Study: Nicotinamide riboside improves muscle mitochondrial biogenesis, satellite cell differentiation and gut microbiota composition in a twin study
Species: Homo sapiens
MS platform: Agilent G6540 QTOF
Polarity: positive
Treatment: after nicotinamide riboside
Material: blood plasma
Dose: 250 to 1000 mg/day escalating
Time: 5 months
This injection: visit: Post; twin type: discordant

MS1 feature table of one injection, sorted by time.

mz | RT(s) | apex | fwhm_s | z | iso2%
1382.343 | 199 | 1.2e3 | 6 | - | -
401.267 | 199 | 1.2e3 | 7 | - | -
882.573 | 199 | 1.1e3 | 7 | - | -
965.538 | 199 | 8.4e2 | 6 | - | -
1426.333 | 199 | 8.0e2 | 5 | - | -
921.552 | 199 | 6.9e2 | 6 | - | -
1136.458 | 199 | 6.3e2 | 5 | - | -
1175.438 | 199 | 6.0e2 | 4 | 1 | -
265.131 | 199 | 5.8e2 | 8 | - | -
1593.257 | 199 | 4.8e2 | 4 | 1 | -
1555.266 | 199 | 4.5e2 | 5 | 1 | -
1219.414 | 199 | 3.9e2 | 4 | - | -
459.308 | 200 | 1.8e3 | 9 | 1 | -
1552.266 | 200 | 1.6e3 | 6 | 1 | -
401.264 | 200 | 1.0e3 | 9 | - | -
533.344 | 200 | 1.0e3 | 8 | - | -
1173.435 | 200 | 9.5e2 | 6 | - | -
575.490 | 200 | 7.6e2 | 9 | - | -
1257.402 | 200 | 6.5e2 | 6 | - | -
1511.282 | 200 | 5.8e2 | 5 | 1 | -
797.611 | 200 | 4.1e2 | 6 | - | -
1300.881 | 200 | 4.0e2 | 4 | 2 | -
385.271 | 200 | 1.0e3 | 9 | - | -
591.387 | 200 | 9.7e2 | 7 | 1 | -
1215.424 | 200 | 8.8e2 | 6 | - | -
546.729 | 200 | 8.5e2 | 6 | - | -
1088.478 | 200 | 6.6e2 | 6 | - | -
1467.304 | 200 | 6.4e2 | 6 | - | -
294.846 | 200 | 5.9e2 | 6 | - | -
1428.327 | 200 | 5.9e2 | 5 | - | -
679.439 | 200 | 5.3e2 | 6 | - | -
1342.864 | 200 | 4.2e2 | 4 | - | -
1173.943 | 200 | 4.0e2 | 5 | - | -
1384.342 | 201 | 1.9e3 | 6 | - | -
1470.302 | 201 | 1.4e3 | 6 | 1 | 30
376.807 | 201 | 1.1e3 | 6 | - | -
1133.460 | 201 | 1.0e3 | 6 | 1 | -
1469.304 | 201 | 9.6e2 | 5 | - | -
798.612 | 201 | 9.2e2 | 6 | - | -
1550.266 | 201 | 8.7e2 | 6 | 1 | -
1005.517 | 201 | 8.1e2 | 5 | - | -
504.338 | 201 | 7.3e2 | 5 | - | -
1341.361 | 201 | 6.6e2 | 5 | 1 | -
577.370 | 201 | 6.2e2 | 9 | - | -
561.376 | 201 | 6.0e2 | 8 | - | -
635.411 | 201 | 5.7e2 | 8 | - | -
1425.327 | 201 | 5.1e2 | 5 | - | -
156.042 | 202 | 2.0e3 | 9 | - | -
1218.417 | 202 | 1.5e3 | 6 | - | -
1302.379 | 202 | 1.3e3 | 6 | 1 | 33
473.323 | 202 | 1.2e3 | 9 | 1 | -
1386.343 | 202 | 1.1e3 | 6 | - | -
1174.435 | 202 | 1.0e3 | 6 | - | -
489.318 | 202 | 9.7e2 | 8 | - | -
1554.266 | 202 | 9.4e2 | 6 | - | -
1383.345 | 202 | 8.4e2 | 6 | - | -
1258.398 | 202 | 7.5e2 | 6 | 1 | 55
233.078 | 202 | 6.3e2 | 7 | - | -
1007.515 | 202 | 4.7e2 | 5 | - | -
621.396 | 202 | 4.6e2 | 7 | - | -
627.695 | 202 | 4.0e2 | 6 | - | -
713.652 | 202 | 3.8e2 | 4 | - | -
416.285 | 202 | 6.5e2 | 4 | - | -
1388.338 | 202 | 5.6e2 | 6 | - | -
548.365 | 202 | 4.0e2 | 6 | - | -
445.292 | 203 | 1.4e3 | 8 | - | -
196.073 | 203 | 1.3e3 | 5 | - | -
605.400 | 203 | 4.6e2 | 9 | - | -
429.298 | 203 | 1.3e3 | 9 | - | -
158.118 | 204 | 2.1e3 | 5 | - | -
243.286 | 204 | 6.8e2 | 4 | - | -
171.151 | 204 | 5.4e2 | 4 | - | -
277.106 | 204 | 4.6e2 | 6 | - | -
402.271 | 204 | 3.9e2 | 5 | - | -
198.127 | 205 | 1.7e3 | 5 | - | -
861.568 | 205 | 1.6e3 | 3 | - | -
901.432 | 205 | 1.1e3 | 4 | - | -
899.434 | 205 | 9.6e2 | 2 | - | -
905.427 | 205 | 9.4e2 | 2 | - | -
884.499 | 205 | 8.1e2 | 4 | - | -
966.212 | 205 | 7.7e2 | 4 | - | -
924.360 | 205 | 7.7e2 | 6 | - | -
395.358 | 205 | 7.0e2 | 4 | - | -
227.174 | 205 | 6.6e2 | 7 | - | -
363.310 | 205 | 3.8e2 | 5 | - | -
959.965 | 205 | 1.8e3 | 3 | 1 | -
1010.073 | 205 | 1.7e3 | 4 | - | -
838.643 | 205 | 1.6e3 | 2 | - | -
1004.082 | 205 | 1.6e3 | 3 | - | -
836.645 | 205 | 1.4e3 | 2 | - | -
880.501 | 205 | 1.4e3 | 2 | - | -
815.716 | 205 | 1.4e3 | 2 | - | -
819.712 | 205 | 1.3e3 | 2 | - | -
382.379 | 205 | 1.3e3 | 2 | - | -
840.641 | 205 | 1.3e3 | 2 | - | -
922.359 | 205 | 1.2e3 | 3 | - | -
1012.070 | 205 | 1.2e3 | 3 | - | -
817.713 | 205 | 1.2e3 | 2 | - | -
857.576 | 205 | 1.1e3 | 2 | - | -
784.280 | 205 | 1.1e3 | 4 | - | -
842.638 | 205 | 1.1e3 | 2 | - | -
710.347 | 205 | 9.5e2 | 3 | - | -
968.211 | 205 | 8.9e2 | 4 | - | -
364.341 | 205 | 8.5e2 | 6 | - | -
821.711 | 205 | 8.2e2 | 2 | - | -
985.149 | 205 | 8.2e2 | 4 | - | -
945.288 | 205 | 8.1e2 | 4 | - | -
796.783 | 205 | 8.1e2 | 2 | - | -
943.294 | 205 | 7.8e2 | 4 | - | -
798.782 | 205 | 6.8e2 | 2 | - | -
947.281 | 205 | 6.8e2 | 4 | - | -
1229.872 | 205 | 6.3e2 | 2 | - | -
989.143 | 205 | 6.3e2 | 4 | - | -
1002.079 | 205 | 6.0e2 | 3 | - | -
991.135 | 205 | 5.4e2 | 3 | - | -
941.289 | 205 | 5.2e2 | 4 | - | -
860.206 | 205 | 4.9e2 | 2 | - | -
1305.804 | 205 | 4.4e2 | 2 | - | -
983.152 | 205 | 4.0e2 | 4 | - | -
264.755 | 206 | 1.7e3 | 6 | - | -
484.556 | 206 | 1.5e3 | 10 | - | -
486.552 | 206 | 1.5e3 | 10 | - | -
116.891 | 206 | 1.4e3 | 4 | - | -
634.418 | 206 | 1.3e3 | 4 | - | -
636.414 | 206 | 1.1e3 | 6 | - | -
558.487 | 206 | 1.1e3 | 5 | - | -
55.989 | 206 | 9.8e2 | 3 | - | -
987.146 | 206 | 8.9e2 | 3 | - | -
708.349 | 206 | 8.3e2 | 4 | - | -
964.218 | 206 | 7.9e2 | 4 | - | -
1014.067 | 206 | 7.9e2 | 4 | - | -
632.421 | 206 | 7.6e2 | 4 | - | -
712.343 | 206 | 7.4e2 | 4 | - | -
782.284 | 206 | 7.4e2 | 3 | - | -
482.558 | 206 | 7.0e2 | 5 | - | -
166.086 | 206 | 6.5e2 | 5 | - | -
786.277 | 206 | 6.2e2 | 4 | - | -
91.965 | 206 | 6.2e2 | 3 | - | -
794.787 | 206 | 6.0e2 | 2 | - | -
334.693 | 207 | 1.9e3 | 10 | - | -
410.623 | 207 | 1.6e3 | 7 | - | -
560.485 | 207 | 1.4e3 | 6 | - | -
412.620 | 207 | 1.3e3 | 6 | - | -
308.293 | 207 | 7.7e2 | 7 | - | -
706.355 | 207 | 7.3e2 | 3 | - | -
414.618 | 207 | 6.0e2 | 12 | - | -
556.490 | 207 | 5.9e2 | 2 | - | -
962.220 | 207 | 5.6e2 | 4 | - | -
266.752 | 207 | 5.2e2 | 5 | - | -
714.343 | 207 | 4.6e2 | 4 | - | -
992.100 | 207 | 4.3e2 | 4 | - | -
162.127 | 207 | 3.9e2 | 9 | - | -
281.248 | 207 | 3.8e2 | 5 | - | -
490.546 | 207 | 3.7e2 | 9 | - | -
562.482 | 207 | 9.8e2 | 7 | - | -
638.413 | 207 | 5.9e2 | 4 | - | -
391.344 | 207 | 4.0e2 | 4 | - | -
408.626 | 208 | 8.9e2 | 7 | - | -
488.549 | 208 | 7.7e2 | 11 | - | -
71.037 | 209 | 8.0e2 | 5 | - | -
191.056 | 209 | 4.3e2 | 5 | - | -
522.357 | 209 | 4.1e2 | 7 | - | -
226.177 | 211 | 4.7e2 | 6 | - | -
546.506 | 211 | 4.5e2 | 8 | - | -
190.822 | 212 | 8.9e2 | 8 | - | -
290.106 | 212 | 8.1e2 | 8 | - | -
258.099 | 212 | 6.7e2 | 5 | - | -
260.072 | 212 | 5.9e2 | 8 | - | -
219.069 | 212 | 5.3e2 | 11 | - | -
283.176 | 212 | 4.8e2 | 10 | - | -
313.159 | 212 | 4.5e2 | 7 | - | -
145.096 | 212 | 4.4e2 | 4 | - | -
337.142 | 213 | 1.6e3 | 16 | 1 | -
225.035 | 213 | 1.5e3 | 10 | - | -
269.976 | 213 | 1.3e3 | 4 | - | -
408.180 | 213 | 1.1e3 | 6 | - | -
312.157 | 213 | 1.1e3 | 15 | - | -
101.059 | 213 | 7.7e2 | 7 | - | -
349.951 | 213 | 7.1e2 | 2 | - | -
346.131 | 213 | 6.9e2 | 8 | - | -
594.158 | 213 | 6.4e2 | 6 | - | -
547.399 | 213 | 5.9e2 | 9 | - | -
271.974 | 213 | 5.8e2 | 4 | - | -
396.646 | 213 | 5.6e2 | 10 | - | -
692.373 | 213 | 4.8e2 | 6 | - | -
266.754 | 213 | 4.8e2 | 5 | - | -
464.189 | 213 | 4.7e2 | 8 | - | -
416.190 | 213 | 4.6e2 | 4 | - | -
262.164 | 213 | 4.4e2 | 6 | - | -
260.069 | 213 | 4.1e2 | 4 | - | -
786.205 | 213 | 4.1e2 | 4 | - | -
206.045 | 213 | 3.8e2 | 5 | - | -
336.323 | 213 | 1.5e3 | 12 | - | -
276.196 | 213 | 1.1e3 | 12 | - | -
584.472 | 213 | 1.1e3 | 27 | - | -
366.371 | 213 | 1.0e3 | 5 | - | -
470.577 | 213 | 9.2e2 | 9 | - | -
184.046 | 213 | 6.6e2 | 7 | - | -
301.118 | 213 | 6.6e2 | 6 | - | -
266.105 | 213 | 5.7e2 | 6 | - | -
435.180 | 213 | 5.7e2 | 11 | - | -
275.736 | 213 | 5.5e2 | 6 | - | -
334.306 | 213 | 5.2e2 | 4 | - | -
191.999 | 213 | 5.1e2 | 3 | - | -
1012.066 | 213 | 5.0e2 | 7 | - | -
170.853 | 213 | 4.2e2 | 4 | - | -
996.092 | 213 | 4.2e2 | 5 | - | -
768.303 | 213 | 4.1e2 | 4 | - | -
1014.065 | 213 | 4.0e2 | 5 | - | -
466.583 | 213 | 3.7e2 | 6 | - | -
285.006 | 214 | 1.2e3 | 5 | - | -
394.648 | 214 | 8.6e2 | 13 | - | -
364.143 | 214 | 8.4e2 | 10 | - | -
992.097 | 214 | 6.6e2 | 6 | - | -
146.081 | 214 | 6.5e2 | 4 | - | -
594.164 | 214 | 6.2e2 | 4 | - | -
369.385 | 214 | 5.8e2 | 10 | - | -
544.511 | 214 | 5.8e2 | 9 | - | -
244.786 | 214 | 5.5e2 | 18 | - | -
506.216 | 214 | 5.4e2 | 5 | - | -
990.099 | 214 | 5.4e2 | 7 | - | -
347.315 | 214 | 5.2e2 | 20 | - | -
462.320 | 214 | 5.0e2 | 5 | - | -
504.208 | 214 | 4.9e2 | 5 | - | -
277.731 | 214 | 4.8e2 | 4 | - | -
520.335 | 214 | 4.6e2 | 9 | - | -
615.090 | 214 | 4.6e2 | 8 | - | -
333.296 | 214 | 4.2e2 | 7 | - | -
290.906 | 214 | 4.2e2 | 4 | - | -
159.051 | 214 | 3.8e2 | 6 | - | -
155.118 | 214 | 3.8e2 | 4 | - | -
496.420 | 214 | 2.1e3 | 49 | - | -
283.008 | 214 | 1.4e3 | 4 | - | -
244.191 | 214 | 1.2e3 | 10 | - | -
239.149 | 214 | 1.0e3 | 18 | - | -
322.714 | 214 | 9.6e2 | 12 | - | -
468.581 | 214 | 8.6e2 | 10 | - | -
275.731 | 214 | 8.1e2 | 5 | - | -
628.499 | 214 | 7.3e2 | 13 | - | -
758.568 | 214 | 6.5e2 | 8 | - | -
472.575 | 214 | 5.7e2 | 11 | - | -
223.062 | 214 | 5.0e2 | 4 | - | -
297.241 | 214 | 4.0e2 | 9 | - | -
182.081 | 214 | 3.8e2 | 5 | - | -
376.298 | 215 | 1.6e3 | 10 | - | -
565.568 | 215 | 6.2e2 | 5 | - | -
318.719 | 215 | 6.1e2 | 12 | - | -
391.343 | 215 | 6.1e2 | 14 | - | -
542.517 | 215 | 5.6e2 | 10 | - | -
604.380 | 215 | 5.5e2 | 2 | - | -
142.097 | 215 | 5.2e2 | 5 | - | -
203.066 | 215 | 5.1e2 | 9 | - | -
384.392 | 215 | 5.0e2 | 5 | - | -
334.310 | 215 | 4.9e2 | 4 | - | -
200.127 | 215 | 4.4e2 | 3 | - | -
496.340 | 216 | 1.3e3 | 9 | 1 | -
798.784 | 216 | 5.7e2 | 7 | - | -
275.034 | 216 | 5.4e2 | 5 | - | -
289.292 | 216 | 5.0e2 | 10 | - | -
257.222 | 216 | 4.5e2 | 4 | - | -
410.349 | 216 | 4.4e2 | 7 | - | -
168.122 | 216 | 5.4e2 | 12 | - | -
796.782 | 216 | 5.2e2 | 7 | - | -
262.166 | 216 | 4.8e2 | 7 | - | -
248.780 | 216 | 4.1e2 | 18 | - | -
320.716 | 217 | 1.0e3 | 14 | - | -
453.398 | 217 | 9.3e2 | 9 | - | -
375.098 | 217 | 8.5e2 | 6 | - | -
350.111 | 217 | 7.7e2 | 6 | - | -
262.252 | 217 | 6.2e2 | 11 | - | -
170.855 | 217 | 6.0e2 | 4 | - | -
305.046 | 217 | 5.7e2 | 7 | - | -
256.174 | 217 | 5.3e2 | 8 | - | -
139.049 | 217 | 5.0e2 | 10 | - | -
548.402 | 217 | 4.2e2 | 12 | - | -
842.636 | 217 | 4.1e2 | 6 | - | -
209.157 | 217 | 4.1e2 | 4 | - | -
243.135 | 218 | 5.6e2 | 17 | - | -
675.673 | 218 | 5.2e2 | 7 | - | -
299.140 | 218 | 4.6e2 | 7 | - | -
174.125 | 218 | 4.5e2 | 3 | - | -
337.326 | 218 | 4.4e2 | 5 | - | -
171.150 | 218 | 4.3e2 | 7 | - | -
196.023 | 218 | 1.3e3 | 7 | - | -
402.099 | 218 | 7.5e2 | 10 | - | -
469.393 | 218 | 6.8e2 | 34 | - | -
302.122 | 218 | 4.1e2 | 5 | - | -
323.055 | 218 | 3.9e2 | 4 | - | -
122.081 | 219 | 1.1e3 | 6 | - | -
377.326 | 219 | 1.0e3 | 47 | - | -
409.371 | 219 | 8.9e2 | 15 | - | -
222.113 | 219 | 7.3e2 | 9 | - | -
272.231 | 219 | 6.5e2 | 15 | - | -
403.098 | 219 | 4.3e2 | 6 | - | -
346.071 | 219 | 4.3e2 | 6 | - | -
452.605 | 219 | 3.8e2 | 7 | - | -
122.096 | 219 | 9.3e2 | 14 | - | -
226.179 | 219 | 8.4e2 | 13 | - | -
114.065 | 219 | 8.0e2 | 13 | - | -
210.160 | 219 | 5.0e2 | 6 | - | -
821.708 | 219 | 4.0e2 | 12 | - | -
483.408 | 220 | 1.4e3 | 35 | 1 | -
600.468 | 220 | 1.3e3 | 38 | - | -
453.402 | 220 | 7.3e2 | 4 | - | -
385.349 | 220 | 6.4e2 | 10 | - | -
133.075 | 220 | 4.7e2 | 4 | - | -
520.339 | 220 | 4.2e2 | 4 | - | -
115.060 | 220 | 4.2e2 | 10 | - | -
350.288 | 220 | 4.0e2 | 4 | - | -
707.490 | 221 | 9.4e2 | 13 | - | -
199.128 | 221 | 8.1e2 | 15 | - | -
538.538 | 221 | 4.8e2 | 31 | - | -
585.475 | 221 | 4.8e2 | 67 | - | -
172.852 | 221 | 4.0e2 | 10 | - | -
556.442 | 221 | 1.6e3 | 71 | - | -
195.185 | 221 | 5.5e2 | 14 | - | -
131.118 | 222 | 1.7e3 | 6 | - | -
308.295 | 222 | 1.5e3 | 55 | - | -
273.049 | 222 | 8.9e2 | 5 | - | -
363.311 | 222 | 7.3e2 | 16 | - | -
122.054 | 222 | 6.7e2 | 21 | - | -
672.524 | 222 | 4.4e2 | 40 | - | -
528.435 | 222 | 4.3e2 | 9 | - | -
395.356 | 222 | 1.4e3 | 43 | - | -
358.092 | 222 | 5.7e2 | 11 | - | -
213.197 | 222 | 5.2e2 | 13 | - | -
924.009 | 222 | 4.5e2 | 3 | - | -
440.383 | 222 | 4.4e2 | 12 | - | -
319.284 | 222 | 4.1e2 | 15 | - | -
246.784 | 223 | 6.3e2 | 23 | - | -
181.133 | 223 | 5.9e2 | 24 | - | -
309.297 | 223 | 5.9e2 | 26 | - | -
365.343 | 223 | 5.4e2 | 10 | - | -
81.987 | 223 | 3.9e2 | 15 | - | -
242.222 | 224 | 7.2e2 | 7 | - | -
287.129 | 224 | 5.0e2 | 4 | - | -
170.853 | 224 | 4.8e2 | 7 | - | -
114.091 | 224 | 4.3e2 | 7 | - | -
408.331 | 224 | 4.2e2 | 12 | - | -
107.070 | 224 | 3.9e2 | 12 | - | -
527.435 | 225 | 1.1e3 | 52 | - | -
513.420 | 225 | 8.4e2 | 12 | - | -
665.460 | 225 | 4.6e2 | 15 | - | -
171.150 | 225 | 4.3e2 | 6 | - | -
658.509 | 225 | 9.4e2 | 34 | - | -
96.922 | 225 | 8.0e2 | 23 | - | -
333.300 | 225 | 6.8e2 | 32 | - | -
604.388 | 225 | 6.4e2 | 9 | - | -
262.255 | 225 | 5.1e2 | 9 | - | -
312.157 | 225 | 4.9e2 | 6 | - | -
209.160 | 225 | 4.2e2 | 5 | - | -
195.149 | 226 | 5.4e2 | 10 | - | -
364.307 | 226 | 4.1e2 | 10 | - | -
566.567 | 226 | 3.8e2 | 11 | - | -
364.341 | 227 | 1.5e3 | 53 | - | -
286.129 | 227 | 1.3e3 | 6 | - | -
229.200 | 227 | 6.6e2 | 4 | - | -
282.279 | 227 | 6.6e2 | 18 | - | -
243.206 | 227 | 4.0e2 | 12 | - | -
164.074 | 227 | 1.6e3 | 4 | - | -
244.263 | 227 | 4.4e2 | 9 | - | -
227.174 | 228 | 1.3e3 | 17 | - | -
565.565 | 228 | 6.4e2 | 17 | - | -
378.324 | 229 | 6.9e2 | 17 | - | -
396.357 | 229 | 3.9e2 | 8 | - | -
512.415 | 229 | 2.1e3 | 57 | - | -
644.494 | 229 | 6.7e2 | 24 | - | -
924.016 | 229 | 6.2e2 | 20 | - | -
181.169 | 229 | 4.2e2 | 23 | - | -
289.293 | 229 | 3.8e2 | 7 | - | -
498.401 | 229 | 3.8e2 | 6 | - | -
439.382 | 230 | 1.6e3 | 53 | - | -
384.347 | 230 | 1.2e3 | 9 | - | -
199.131 | 230 | 9.4e2 | 16 | - | -
213.143 | 230 | 4.9e2 | 13 | - | -
206.191 | 230 | 4.1e2 | 4 | - | -
226.179 | 230 | 7.6e2 | 9 | - | -
604.382 | 230 | 5.9e2 | 5 | - | -
454.373 | 230 | 4.6e2 | 4 | - | -
312.325 | 231 | 9.9e2 | 14 | - | -
571.461 | 231 | 9.4e2 | 43 | - | -
202.155 | 231 | 8.9e2 | 4 | - | -
257.224 | 232 | 5.4e2 | 19 | - | -
182.058 | 232 | 1.5e3 | 5 | - | -
243.288 | 232 | 9.6e2 | 15 | - | -
380.337 | 233 | 1.9e3 | 64 | 1 | -
188.139 | 233 | 9.7e2 | 5 | - | -
195.185 | 233 | 6.4e2 | 4 | - | -
322.285 | 233 | 9.1e2 | 21 | - | -
464.190 | 233 | 8.7e2 | 7 | 1 | -
181.134 | 233 | 7.0e2 | 12 | - | -
139.123 | 234 | 1.8e3 | 31 | - | -
664.456 | 234 | 1.0e3 | 28 | - | -
557.445 | 234 | 6.9e2 | 47 | - | -
312.162 | 234 | 4.5e2 | 7 | - | -
604.390 | 234 | 4.4e2 | 2 | - | -
349.292 | 234 | 4.2e2 | 7 | - | -
214.179 | 235 | 4.8e2 | 5 | - | -
385.348 | 235 | 4.2e2 | 11 | - | -
356.076 | 235 | 3.9e2 | 3 | - | -
